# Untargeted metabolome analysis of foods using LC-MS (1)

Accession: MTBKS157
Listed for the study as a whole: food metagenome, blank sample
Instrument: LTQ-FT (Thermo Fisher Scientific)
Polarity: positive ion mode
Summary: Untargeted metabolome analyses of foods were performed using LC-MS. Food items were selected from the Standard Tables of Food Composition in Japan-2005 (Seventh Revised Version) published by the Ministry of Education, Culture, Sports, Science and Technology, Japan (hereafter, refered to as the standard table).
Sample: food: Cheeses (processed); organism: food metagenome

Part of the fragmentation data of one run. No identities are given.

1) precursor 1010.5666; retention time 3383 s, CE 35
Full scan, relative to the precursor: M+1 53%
#peak_mz  RelativeIntensity
453.4530  5376
470.2975  3040
603.4631  1837
652.6495  5308
672.5823  3303
811.4916  7095
846.3788  4478
855.1283  3796
924.1954  8091
992.5898  10000

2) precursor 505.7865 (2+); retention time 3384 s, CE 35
#peak_mz  RelativeIntensity
231.1762  279
242.1543  352
315.1322  249
338.1722  819
359.1924  1467
384.7966  254
414.3960  333
426.3020  679
440.1852  1399
466.2112  4187
482.7236  393
488.3127  337
496.8395  703
527.3428  363
545.3337  6797
652.3221  3174
655.3974  313
656.4036  252
673.5187  1423
780.4095  1221
786.5470  310
879.4435  10000

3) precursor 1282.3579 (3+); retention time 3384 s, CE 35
#peak_mz  RelativeIntensity
933.5389  1110
1032.6191  7056
1033.7894  2197
1116.3947  1399
1138.6384  1257
1181.2269  5396
1268.5520  1140
1354.4224  1884
1398.6299  1714
1407.2480  10000
1407.9297  7505
1456.5944  1226
1457.3579  1115
1484.9462  1777
1512.7502  1877
1560.9244  1029
1614.9132  1812
1615.8787  1283
1676.0485  1230
1697.3646  1884
1726.1573  1571
1962.7572  1499

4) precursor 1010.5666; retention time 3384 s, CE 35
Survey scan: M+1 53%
#peak_mz  RelativeIntensity
320.8842  1929
651.0839  7935
699.8017  6172
837.7338  3308
880.4775  10000
894.9534  2961

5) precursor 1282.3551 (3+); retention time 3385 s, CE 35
#peak_mz  RelativeIntensity
1032.6536  10000
1039.4054  1879
1116.4966  2189
1138.3308  2063
1239.2720  1686
1244.7717  2124
1249.4841  1655
1268.6787  2666
1407.1862  4282
1457.3059  2041
1512.8751  3762
1614.9330  2644
1675.9225  3406
1697.0101  3550
1888.8705  4053
1921.3466  3845
1956.9926  2961
1958.5763  2534
1963.0331  1871
1974.2483  1707
1980.7504  2585
1982.6661  1556

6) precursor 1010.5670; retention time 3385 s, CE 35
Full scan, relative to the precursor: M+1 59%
#peak_mz  RelativeIntensity
682.5947  7188
706.4635  5620
779.3416  3896
829.6451  2507
837.9620  6611
898.8712  4438
954.9440  1814
982.5598  4148
992.9520  10000

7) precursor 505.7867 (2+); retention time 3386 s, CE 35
#peak_mz  RelativeIntensity
231.1274  434
242.2306  392
315.1370  294
338.1897  685
341.2321  312
359.2833  1248
414.2661  359
426.2971  739
440.2047  1226
466.2548  3740
482.7313  334
488.2255  342
527.1949  491
545.3730  5820
651.8538  336
652.4632  2111
655.5825  338
673.3412  1426
780.2151  1379
786.4476  406
862.1660  322
879.4559  10000

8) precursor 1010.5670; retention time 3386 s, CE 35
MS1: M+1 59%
#peak_mz  RelativeIntensity
526.1482  5493
557.3646  3796
663.2914  5005
681.5772  7085
766.7642  2595
771.3765  7119
817.7700  3298
836.5001  3496
857.2987  5806
869.7448  10000
879.4906  5449
880.5887  3706
891.5590  5327
963.9817  5986
983.8673  7852

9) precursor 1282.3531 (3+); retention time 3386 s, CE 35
#peak_mz  RelativeIntensity
933.7848  735
1014.6581  845
1032.6493  4866
1033.7212  1083
1116.1920  1733
1138.5553  1344
1150.8088  953
1181.2715  3123
1264.6564  1027
1354.3118  1235
1398.8600  1016
1407.4709  10000
1456.9677  1119
1484.7247  934
1512.7992  2059
1614.8944  1364
1615.8894  1127
1676.3629  817
1697.1932  2339
1908.3209  772
1961.6195  772
1989.5111  773

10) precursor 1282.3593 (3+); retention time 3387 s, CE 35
#peak_mz  RelativeIntensity
1032.6179  7168
1033.6530  2302
1116.3550  1119
1138.6233  988
1150.7113  1332
1181.3032  2869
1268.5784  1224
1398.7174  1469
1407.2086  3269
1407.8279  10000
1484.8818  920
1512.8094  1838
1513.7758  1617
1614.8389  1578
1615.8531  965
1675.8134  1372
1676.8849  1252
1697.3453  1774
1698.0292  1317
1933.6609  2524
1995.6437  1379
1999.4319  1340

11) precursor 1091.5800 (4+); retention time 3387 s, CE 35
#peak_mz  RelativeIntensity
926.8787  464
935.7198  987
1009.7386  806
1073.4850  524
1811.0863  2263
1844.8138  7539
1874.0179  5879
1904.5310  901
1923.2454  752
1938.6637  880
1946.7587  2825
1948.3435  471
1959.2595  1351
1961.3079  461
1979.2318  844
1980.2400  1826
1983.8391  1902
1989.4420  466
1993.1414  1455
1995.6908  1951
1996.9534  10000
1998.3430  6348

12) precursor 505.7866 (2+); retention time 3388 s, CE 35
#peak_mz  RelativeIntensity
231.0941  214
242.0872  402
338.1327  843
341.2987  216
359.2876  1067
414.1922  258
426.3002  532
438.0386  214
440.1852  1632
466.2156  3882
482.7628  298
488.1678  396
496.7140  359
527.2468  476
545.2554  5635
652.3312  2705
656.2963  253
673.3444  1626
780.2619  1147
786.3932  409
862.3392  666
879.4116  10000

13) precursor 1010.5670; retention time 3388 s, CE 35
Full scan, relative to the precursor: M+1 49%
#peak_mz  RelativeIntensity
391.1443  1550
584.6379  1272
793.4110  1462
809.8546  2382
880.3330  4856
920.2349  4841
940.8733  2620
944.3967  1567
959.8362  10000
964.0796  5068
970.5784  897
994.4797  1390
999.1805  2935
1001.0969  1400

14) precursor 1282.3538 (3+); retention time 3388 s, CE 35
#peak_mz  RelativeIntensity
1032.6086  4568
1033.7042  1083
1116.3811  1008
1206.7407  683
1268.7305  868
1407.5077  3591
1457.4078  598
1512.8361  2224
1513.8561  929
1604.8871  1104
1614.8458  1670
1675.8790  1379
1676.8783  637
1697.1866  1296
1698.0402  1085
1895.5812  612
1916.7064  2808
1919.8630  604
1934.1820  771
1951.5848  829
1981.7504  1176
1993.3610  10000

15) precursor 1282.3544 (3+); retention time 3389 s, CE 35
#peak_mz  RelativeIntensity
1032.6077  4297
1033.5913  1229
1138.6364  789
1151.0427  881
1181.3677  3350
1245.2140  943
1398.9827  1539
1407.0803  3804
1407.9032  7466
1456.7546  1014
1457.4319  876
1484.6934  764
1512.7218  925
1513.7666  751
1561.2841  1160
1696.7451  1218
1697.5829  1066
1726.3167  862
1881.3302  10000
1909.3713  4822
1963.8014  1630
1994.4342  3635

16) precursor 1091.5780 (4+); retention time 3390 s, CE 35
#peak_mz  RelativeIntensity
934.2010  2003
935.5645  2102
936.5553  1641
1240.0310  1581
1744.8601  1763
1846.4508  5083
1918.5212  2649
1925.2340  3142
1927.2091  5361
1935.0221  1774
1940.7816  2903
1961.7794  1708
1962.6106  3884
1965.3590  1407
1972.1547  10000
1975.8337  6924
1979.2244  2422
1980.5144  7993
1982.9174  2162
1990.3533  2128
1997.4465  2004
1998.4762  2930

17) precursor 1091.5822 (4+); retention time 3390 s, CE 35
#peak_mz  RelativeIntensity
933.5942  983
935.2074  631
1009.2823  1713
1053.4985  1653
1074.4589  643
1243.9905  504
1844.2703  4836
1867.9706  564
1924.0746  994
1937.6184  1339
1948.7115  3193
1951.5497  769
1965.8070  931
1967.5457  615
1968.9154  926
1978.6176  7646
1986.6359  585
1990.0883  10000
1991.5011  696
1992.5985  605
1996.1288  3816
1997.4792  7310

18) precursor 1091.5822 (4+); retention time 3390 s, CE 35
#peak_mz  RelativeIntensity
926.5925  474
935.0636  346
1008.3789  370
1009.8351  292
1161.4363  327
1875.6843  495
1921.5955  4336
1928.4573  547
1936.4675  317
1943.5914  1133
1954.7952  3447
1964.3441  1006
1966.1340  393
1967.9484  1857
1987.5725  1020
1990.0438  459
1991.1208  1846
1991.7743  484
1993.5314  444
1995.0736  4390
1998.4850  10000
1999.6163  684

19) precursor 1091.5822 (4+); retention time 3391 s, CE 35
#peak_mz  RelativeIntensity
935.7474  2004
939.3724  519
1009.7933  1288
1395.9390  476
1781.6886  868
1856.8971  2932
1868.8679  452
1891.2150  469
1924.2992  1114
1935.0043  809
1941.4690  728
1948.4240  6396
1957.9098  991
1960.4192  9033
1963.7458  2668
1966.5765  2130
1967.5833  504
1979.7128  10000
1986.8533  1559
1996.8289  1757
1998.5212  2927
1999.7601  1343

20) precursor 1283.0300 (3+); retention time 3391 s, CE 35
#peak_mz  RelativeIntensity
838.6288  1394
1032.5886  9937
1033.6755  1476
1116.0884  3457
1138.5414  2971
1264.4606  2781
1268.3933  3264
1407.2733  10000
1408.0731  2115
1512.7550  4397
1614.8456  4006
1615.8959  1543
1675.7535  4224
1676.9940  2074
1688.1350  2715
1697.3330  6987
1824.0804  1813
1933.0543  3315
1936.5936  3228
1970.4613  4932
1980.0697  1608
1998.4557  5825

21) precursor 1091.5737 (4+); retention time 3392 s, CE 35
#peak_mz  RelativeIntensity
778.1033  588
926.7825  861
935.4821  1018
1009.4324  883
1166.9221  1103
1541.5917  650
1831.7719  837
1878.7560  1611
1892.4001  1453
1920.0867  1671
1945.0953  771
1964.8630  1379
1969.5007  666
1972.6604  1968
1974.1189  2137
1975.9208  4058
1980.8713  9312
1984.3827  1299
1987.8197  10000
1989.7233  579
1995.8835  999
1999.4714  1420

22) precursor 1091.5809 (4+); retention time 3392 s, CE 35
#peak_mz  RelativeIntensity
935.3815  1666
1842.1415  947
1849.1818  1680
1900.5306  2391
1905.9467  4868
1910.8533  928
1920.1488  3735
1923.4945  1394
1930.7404  7080
1951.6072  10000
1955.9066  3235
1958.9908  5083
1967.2321  2603
1970.8870  1089
1974.3383  4053
1984.8322  9243
1988.5216  8667
1990.0017  1017
1991.3820  1865
1993.4055  5205
1995.7356  919
1999.9553  1223

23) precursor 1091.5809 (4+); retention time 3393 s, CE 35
#peak_mz  RelativeIntensity
582.3900  589
899.9622  934
935.5122  1781
975.5182  682
1000.4933  1013
1009.2764  1370
1032.6412  549
1165.7849  580
1540.5184  627
1807.7986  536
1816.1927  755
1912.1243  597
1925.1263  544
1927.9388  647
1934.5873  605
1943.5609  1313
1952.5868  923
1958.3707  1404
1970.3346  1134
1971.1527  1769
1990.6112  10000
1995.2585  697

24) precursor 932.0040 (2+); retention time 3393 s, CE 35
#peak_mz  RelativeIntensity
452.2691  943
469.4525  1121
473.3906  1517
581.3025  805
670.0431  1350
719.5942  1791
767.4959  757
776.0469  10000
794.4713  1008
809.5225  1100
812.4966  726
832.1503  751
849.4467  5322
850.2276  781
914.2243  1118
1052.4594  723
1281.7845  815
1377.0702  1105
1394.4204  2847
1532.5463  909
1550.7993  4858
1814.9812  1401

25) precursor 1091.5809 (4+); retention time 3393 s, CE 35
#peak_mz  RelativeIntensity
935.6129  948
1008.2898  485
1070.1157  620
1853.0857  728
1870.6927  613
1873.1907  1338
1883.2262  1971
1896.2770  540
1948.8762  1104
1955.6096  578
1960.3412  479
1963.7050  1017
1966.6620  10000
1970.8196  2045
1971.5165  1948
1973.8109  1664
1975.7229  1803
1977.3285  5684
1982.1630  5229
1983.3967  875
1985.3417  1503
1999.1917  2913

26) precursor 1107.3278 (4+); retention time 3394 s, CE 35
#peak_mz  RelativeIntensity
945.7894  370
1084.9507  370
1092.6218  338
1814.4921  728
1822.1927  439
1825.9625  3408
1834.7068  278
1836.3649  1527
1843.0775  258
1916.6305  499
1932.4553  1874
1934.2761  1844
1944.3163  386
1951.1877  336
1954.4705  612
1975.8357  1481
1980.9847  1777
1992.2747  2469
1995.3954  6294
1997.7460  10000
1998.6858  533
1999.6487  401

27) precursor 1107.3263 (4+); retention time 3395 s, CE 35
#peak_mz  RelativeIntensity
1021.4298  528
1152.0452  734
1793.6686  1292
1815.1171  1158
1816.5724  944
1832.7228  511
1877.1124  1252
1915.1652  9375
1921.0120  3438
1930.4459  2216
1938.3583  1281
1969.5809  576
1973.4789  6572
1974.1088  723
1982.7284  2395
1983.8905  944
1989.6722  2566
1991.2799  8726
1993.3610  10000
1995.1561  789
1998.9314  6333
1999.7660  3132

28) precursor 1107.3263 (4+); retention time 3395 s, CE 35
#peak_mz  RelativeIntensity
1091.9500  1980
1908.7631  981
1916.2255  2474
1922.0963  5312
1951.4108  10000
1955.9534  910
1957.1458  4102
1961.3163  5391
1964.3688  6450
1967.8093  3962
1971.1969  6157
1972.2362  3057
1973.4137  8799
1979.7014  4373
1983.2048  1091
1984.5631  3372
1986.5647  940
1987.4025  1790
1990.3175  6479
1991.4216  3774
1994.3640  1453
1997.6971  2686

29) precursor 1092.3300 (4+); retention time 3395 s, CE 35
#peak_mz  RelativeIntensity
927.1011  600
934.1285  981
935.5082  1530
936.4175  674
941.8087  583
1052.7654  883
1074.2178  1006
1541.9740  950
1741.1281  712
1882.6322  1143
1909.0807  580
1931.8756  591
1936.8954  4854
1941.1531  1439
1950.7159  2659
1958.4841  10000
1962.2537  1003
1963.3043  955
1969.9812  662
1973.6632  570
1986.3488  622
1990.0582  9902

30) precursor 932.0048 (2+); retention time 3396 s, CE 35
#peak_mz  RelativeIntensity
469.4500  2250
680.2766  1009
681.5830  847
757.9437  1171
767.1368  3521
776.0416  10000
793.0314  2197
811.3184  1168
826.7292  881
849.4808  4065
914.5002  1707
916.7649  858
1037.6487  864
1052.8983  1365
1165.5781  1324
1199.9929  903
1264.6512  1633
1377.6831  1119
1394.3584  1592
1394.9688  833
1532.9818  1393
1550.7816  2234

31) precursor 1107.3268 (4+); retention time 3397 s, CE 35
#peak_mz  RelativeIntensity
1070.3420  214
1910.3300  1526
1928.1619  214
1932.0211  702
1940.8992  555
1957.2882  260
1962.1998  231
1963.0070  206
1972.5754  246
1978.3029  4514
1980.9896  702
1984.4454  335
1985.8684  533
1993.8102  1730
1996.7762  229
1997.4924  10000
1998.4264  358
1999.6210  419

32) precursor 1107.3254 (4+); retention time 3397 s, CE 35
#peak_mz  RelativeIntensity
1089.9790  485
1371.9391  486
1803.4747  607
1852.0109  787
1881.6176  1674
1897.5524  4980
1931.2396  531
1940.6483  2202
1945.7338  1545
1951.2242  1644
1957.9584  1866
1959.6698  10000
1962.0251  753
1970.6979  607
1971.4729  4143
1974.1515  471
1983.9757  928
1987.9135  2600
1990.6967  6655
1991.4342  529
1994.4742  1447
1997.9762  521

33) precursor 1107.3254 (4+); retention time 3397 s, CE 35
#peak_mz  RelativeIntensity
1260.9817  827
1765.5925  782
1817.0208  2595
1833.4094  1658
1849.7562  1482
1863.9589  785
1868.7531  1578
1885.3768  1248
1902.0450  3262
1920.5885  2871
1924.7760  1981
1931.9879  1906
1953.3363  637
1957.9622  729
1960.9677  1868
1976.6376  876
1978.0011  10000
1978.7439  2242
1982.4620  1022
1984.7673  927
1990.9777  1181
1993.9222  4045

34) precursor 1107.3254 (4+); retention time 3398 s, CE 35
#peak_mz  RelativeIntensity
1070.2224  1561
1124.0637  2688
1207.5276  2175
1356.9852  1329
1832.4099  1127
1857.9274  1433
1889.1547  1252
1913.8097  1534
1919.7279  1294
1941.1837  1165
1952.1754  2197
1977.6702  1604
1982.4207  2159
1986.7074  3552
1989.3209  1367
1991.8461  6265
1992.6398  3582
1993.7043  10000
1995.5652  5000
1997.0983  2827
1997.9714  1289
1999.3202  2361

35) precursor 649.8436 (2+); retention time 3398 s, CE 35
#peak_mz  RelativeIntensity
219.2748  575
247.0405  897
265.2621  595
318.1479  1526
412.3774  925
511.0888  942
517.7260  2756
544.4908  312
562.2753  5088
567.2980  9600
568.5993  659
591.3958  378
596.1753  513
640.2717  450
737.3373  5503
788.4129  2081
887.5900  4612
981.5807  5986
1034.4900  6846
1052.7402  598
1133.0237  869
1133.6814  10000

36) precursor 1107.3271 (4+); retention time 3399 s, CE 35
#peak_mz  RelativeIntensity
944.8059  712
1098.0343  601
1663.6210  1534
1819.6433  1824
1861.2029  1257
1880.8201  3645
1935.1687  721
1943.6820  2715
1945.0421  1483
1954.0765  620
1956.1395  1454
1968.2985  2571
1969.7108  1241
1970.4218  1187
1974.2371  2534
1976.6566  986
1978.2889  1587
1981.5844  2568
1984.5367  2385
1994.1017  2233
1997.3688  10000
1998.8431  690

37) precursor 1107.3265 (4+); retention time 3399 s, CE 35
#peak_mz  RelativeIntensity
1063.8184  1417
1591.3540  873
1710.8590  665
1850.8351  872
1888.9114  887
1895.8932  2407
1911.1432  5879
1917.3699  6514
1926.2284  1445
1929.5314  3196
1933.5837  1735
1961.1637  713
1965.1005  2107
1980.6296  1918
1983.7125  2727
1984.7262  675
1987.5056  678
1988.7274  3584
1991.6815  1120
1995.6135  969
1996.8124  10000
1998.4612  6284

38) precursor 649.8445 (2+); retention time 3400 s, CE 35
#peak_mz  RelativeIntensity
247.0827  779
265.1560  328
318.1968  665
412.3642  834
511.3165  1044
517.7536  2104
534.4265  246
562.2740  5146
567.2460  10000
567.9920  728
568.9489  450
570.2150  462
591.1263  667
626.7332  440
737.4686  8120
788.4484  2339
816.4255  423
887.5274  4116
981.5584  4250
1034.4789  6221
1052.6613  409
1133.4814  9033

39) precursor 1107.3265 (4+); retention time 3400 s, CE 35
#peak_mz  RelativeIntensity
1837.4576  418
1882.9193  729
1921.6257  614
1925.4122  1016
1933.2167  928
1939.9607  420
1943.6925  4165
1950.8270  1984
1956.9896  440
1957.5966  8218
1961.8722  548
1969.5895  3135
1971.9823  928
1973.4235  611
1974.5470  10000
1978.0367  420
1985.7136  4722
1988.1193  520
1994.4515  3286
1995.3055  1223
1997.0238  1849
1998.7699  1635

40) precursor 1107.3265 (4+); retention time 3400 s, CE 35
#peak_mz  RelativeIntensity
1090.7870  1216
1224.2925  2013
1809.9617  807
1861.9279  3540
1890.7478  1161
1892.1492  1149
1906.8845  900
1914.5341  746
1938.2450  870
1945.0759  1077
1947.4518  2698
1964.6692  856
1968.3402  2008
1970.3718  842
1974.7350  788
1977.1716  2212
1978.7561  3962
1980.3583  10000
1985.6218  4456
1988.9480  2537
1996.1858  1317
1999.7396  7144

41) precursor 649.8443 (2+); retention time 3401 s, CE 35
#peak_mz  RelativeIntensity
219.1001  333
247.1419  766
317.9695  900
412.4055  474
444.4126  244
503.6852  247
511.2730  690
517.6837  2009
553.2767  273
561.8079  969
562.4739  4226
567.3016  10000
568.7142  268
591.2908  837
605.9861  446
737.4888  6738
788.4851  1768
887.5891  4187
981.5356  5601
1034.5583  5381
1132.9863  653
1133.6534  9531

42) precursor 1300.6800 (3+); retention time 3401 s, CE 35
#peak_mz  RelativeIntensity
737.3512  1760
738.4047  3215
816.3923  1119
817.4841  2064
887.4883  2469
888.4606  4038
889.6572  1091
890.4971  958
981.4966  3228
982.5024  9575
983.6292  2155
1035.5137  5356
1036.6050  1549
1052.7179  1663
1053.5873  5151
1054.5996  1562
1133.9272  3960
1134.6304  10000
1135.5527  2937
1987.4652  1306
1990.6593  1622
1993.2191  2036

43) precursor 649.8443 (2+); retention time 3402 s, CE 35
#peak_mz  RelativeIntensity
219.1449  444
247.0042  1299
318.1793  1837
412.2414  1216
511.3480  1267
517.8844  2224
562.2877  4316
563.3735  720
567.3666  10000
737.3975  6235
738.4642  1832
788.4189  2769
789.2086  428
817.0985  756
887.4931  3511
888.4583  1637
981.5749  4338
982.6736  979
1034.5238  5386
1035.5222  3164
1133.5344  7837
1134.5916  2795

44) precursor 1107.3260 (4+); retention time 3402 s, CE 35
#peak_mz  RelativeIntensity
1089.6381  578
1822.0040  490
1826.0707  1385
1890.2050  988
1895.5670  657
1897.3951  1016
1905.8029  1055
1907.1949  1537
1921.5912  2233
1930.9950  1975
1935.7760  815
1953.8474  583
1962.9049  2681
1966.8571  374
1971.9301  10000
1974.0631  3201
1987.5365  2103
1988.6583  2788
1990.3099  397
1991.3459  647
1996.9587  3542
1998.9465  562

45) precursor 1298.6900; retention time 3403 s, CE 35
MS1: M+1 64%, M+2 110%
#peak_mz  RelativeIntensity
471.3240  458
562.5564  348
570.3359  580
572.3832  1255
643.3915  360
717.4003  641
719.3392  486
737.3300  2749
788.4099  1212
816.5432  3687
869.4308  410
887.5712  4536
889.1965  543
963.5471  518
980.9828  584
981.6138  8369
1034.5759  4937
1052.5493  5835
1062.6077  845
1133.5757  10000
1261.1069  368
1280.5237  745

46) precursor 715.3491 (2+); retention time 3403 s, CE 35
#peak_mz  RelativeIntensity
273.8776  834
373.0599  1772
454.7768  457
475.2740  660
529.6808  859
543.4004  1074
583.5084  826
640.8718  1403
665.2324  2341
809.8340  439
894.8281  517
908.4904  2993
909.5864  695
955.4263  1167
986.4332  564
996.9495  1434
997.5882  1379
1057.5923  10000
1058.5892  484
1085.5599  2401
1086.4691  1137
1280.4115  1537

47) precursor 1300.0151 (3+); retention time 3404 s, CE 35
#peak_mz  RelativeIntensity
737.4427  1362
738.4913  1520
789.3483  829
817.5129  2157
887.4684  2332
888.4836  3069
981.4985  2147
982.5194  8384
983.4746  1133
1035.4539  3376
1036.4309  1261
1052.7871  2297
1053.6030  3213
1133.4987  1595
1134.5697  10000
1135.5851  2321
1153.8099  821
1874.7463  1148
1922.1350  1339
1949.6749  8042
1970.8033  992
1993.4465  1704

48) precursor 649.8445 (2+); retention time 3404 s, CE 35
#peak_mz  RelativeIntensity
247.0147  883
265.2039  341
318.1766  1111
412.2839  1025
511.3856  836
517.7172  1471
534.3775  405
562.2798  5562
563.2997  350
567.3715  10000
591.2205  320
737.4042  5986
738.5675  544
788.4016  1636
887.4648  4399
888.4365  493
981.4395  4617
982.4997  1176
1034.4581  5562
1035.5682  1177
1133.5211  8325
1134.5444  1932

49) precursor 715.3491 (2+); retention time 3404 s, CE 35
#peak_mz  RelativeIntensity
246.0436  381
273.9254  585
373.1879  2489
475.2965  573
529.3449  426
543.1443  377
583.5015  593
640.8475  1246
665.4301  624
809.4106  205
908.5944  1558
955.1445  789
997.1628  273
998.1014  278
1039.5177  268
1057.5326  10000
1058.6724  424
1085.5566  403
1086.5718  251
1280.4857  2015

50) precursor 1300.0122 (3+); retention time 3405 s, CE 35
#peak_mz  RelativeIntensity
817.4365  1108
818.4952  1407
888.7579  2059
889.5658  2559
981.8907  1118
982.6780  3660
983.5251  5000
1036.6855  4797
1053.5652  2253
1054.6619  4001
1134.6586  3049
1135.5754  9951
1153.7511  2137
1282.6885  1321
1784.8712  1171
1893.1995  2524
1946.5795  1538
1950.0956  6382
1959.9446  10000
1964.4680  1136
1975.9132  1185
1977.0758  1252

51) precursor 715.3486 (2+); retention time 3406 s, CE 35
#peak_mz  RelativeIntensity
273.9848  694
373.1990  1328
475.2400  826
529.6242  383
543.2635  844
583.3498  640
608.6348  363
640.7908  1327
665.0151  1663
740.5758  619
809.5641  512
834.5978  439
887.5735  361
908.5618  2092
909.6948  525
955.4536  449
997.1946  2422
1057.6572  10000
1058.7798  384
1085.4308  1641
1086.6147  858
1280.4969  972

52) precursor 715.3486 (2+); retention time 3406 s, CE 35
#peak_mz  RelativeIntensity
246.1266  271
274.0319  695
373.1595  2017
475.3074  605
529.2751  318
543.4398  420
583.3522  375
640.7224  966
665.3917  371
827.2274  200
908.4837  1786
955.3039  534
997.5353  443
1057.5924  10000
1085.4202  347
1086.4475  442
1280.3668  1829

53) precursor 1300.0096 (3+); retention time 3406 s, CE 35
#peak_mz  RelativeIntensity
737.4137  1591
738.4176  1635
817.4752  1884
887.4513  1616
888.4955  3694
981.6078  3132
982.6025  7866
983.6124  1460
1034.5385  1388
1035.5737  3545
1036.6880  1832
1053.4514  3232
1134.5068  10000
1135.5803  2195
1755.5199  1514
1936.9235  2169
1949.0118  1407
1950.0745  2800
1953.5461  3687
1968.4520  1566
1985.0543  1381
1997.2875  2057

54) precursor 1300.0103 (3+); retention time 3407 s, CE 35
#peak_mz  RelativeIntensity
718.3642  735
737.3818  1307
738.4460  1620
816.5261  1085
817.4193  1953
887.6652  2147
888.5076  2522
981.6824  3677
982.6547  7476
1034.5095  851
1035.5309  3345
1036.6243  980
1052.5381  1256
1053.4709  4558
1133.7173  2020
1134.6180  10000
1153.6340  985
1281.5323  738
1949.4226  914
1976.2279  1560
1979.1476  1398
1986.2771  914

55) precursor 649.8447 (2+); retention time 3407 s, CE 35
#peak_mz  RelativeIntensity
247.0587  594
265.1732  501
318.1331  1215
412.2148  755
511.2394  925
517.6910  1249
518.4029  452
562.2892  5200
563.2982  655
567.3808  10000
737.3942  6509
738.4915  908
788.4758  1888
816.7232  611
887.4004  3726
888.4560  603
981.5129  4429
982.5521  1119
1034.4814  5859
1035.5327  1348
1133.5093  7378
1134.6024  2314

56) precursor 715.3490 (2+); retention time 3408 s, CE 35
#peak_mz  RelativeIntensity
246.2249  449
373.1160  1790
475.2156  756
493.8652  764
543.2109  534
583.4619  689
640.8411  484
665.0927  1888
740.4796  674
770.7131  451
780.2375  518
834.7488  578
908.5083  2961
915.4360  566
955.3152  762
997.1375  1936
998.3627  454
1057.5941  10000
1058.6588  473
1085.5262  1570
1086.4861  586
1280.3600  2058

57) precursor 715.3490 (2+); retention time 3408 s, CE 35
#peak_mz  RelativeIntensity
246.1592  271
274.0138  603
373.1692  1798
475.3156  585
529.4833  267
543.5536  253
583.4888  328
640.8672  1168
665.4005  221
908.5121  1489
955.1523  518
1039.5938  232
1057.5519  10000
1058.6951  837
1086.6248  229
1280.4447  1119

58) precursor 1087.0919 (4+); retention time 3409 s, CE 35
#peak_mz  RelativeIntensity
572.4532  495
1004.3408  707
1024.1367  618
1069.9951  558
1196.7119  1059
1920.2626  5322
1930.6779  5972
1938.6588  10000
1941.7277  1938
1944.3917  1636
1960.8995  1926
1963.4657  919
1967.6200  2749
1968.3912  570
1969.4972  2180
1976.0168  1860
1976.6804  707
1978.4027  7129
1979.8595  472
1986.5468  6226
1989.3752  1626
1993.6249  7930

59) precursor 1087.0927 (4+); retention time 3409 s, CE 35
#peak_mz  RelativeIntensity
1856.7084  293
1878.2294  458
1898.9906  717
1908.8180  645
1913.8645  293
1935.6132  442
1953.4225  773
1956.0745  10000
1957.3635  2352
1958.0228  841
1960.4611  409
1962.1837  399
1963.5012  491
1965.7321  699
1970.2311  482
1976.4288  532
1984.6986  782
1990.3524  426
1992.5637  3782
1995.1405  3625
1995.9996  1113
1998.8583  1201

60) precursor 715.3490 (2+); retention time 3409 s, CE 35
#peak_mz  RelativeIntensity
246.1118  724
273.9988  994
373.0193  4189
374.0461  1392
475.2659  1387
476.3928  492
530.0297  535
583.6647  449
640.6822  1046
641.4461  431
665.6373  1694
908.5711  2798
909.4709  1000
955.2256  466
956.4028  488
998.6883  490
1040.5714  443
1057.5719  8652
1058.6348  10000
1059.6466  436
1280.2719  1390
1281.4441  1372

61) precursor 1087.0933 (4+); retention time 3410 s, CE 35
#peak_mz  RelativeIntensity
340.1451  220
1068.7778  371
1811.2146  202
1865.1849  765
1872.8541  2428
1893.4027  1288
1903.7716  310
1904.9706  551
1911.0194  1986
1920.0101  269
1943.0441  4565
1946.4016  222
1963.0990  704
1970.0476  10000
1971.1238  236
1972.6573  690
1981.3163  331
1984.9557  312
1989.0621  239
1993.8860  504
1997.8573  306
1999.2052  217

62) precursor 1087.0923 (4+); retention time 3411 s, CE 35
#peak_mz  RelativeIntensity
968.1716  1396
1059.3936  1146
1074.6295  1449
1216.3455  851
1774.9054  906
1814.6625  1393
1874.8503  6250
1882.3065  10000
1912.0750  1057
1921.9325  7783
1956.6199  1726
1958.7572  1202
1961.8655  895
1969.4086  1689
1971.3162  2028
1981.2997  2020
1990.0197  3340
1991.3519  818
1992.5422  2065
1995.6532  8140
1996.9452  4023
1998.1364  4536

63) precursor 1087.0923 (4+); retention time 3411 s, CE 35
#peak_mz  RelativeIntensity
1066.3359  464
1814.4249  828
1895.2136  2341
1897.2468  528
1902.6575  733
1908.6868  757
1909.9481  262
1914.4768  386
1930.1063  2642
1938.8541  946
1943.6825  10000
1951.0245  346
1955.2429  466
1958.8557  636
1966.3038  1262
1968.5046  539
1977.0349  958
1977.9408  420
1980.9672  3032
1990.5072  371
1995.9651  3083
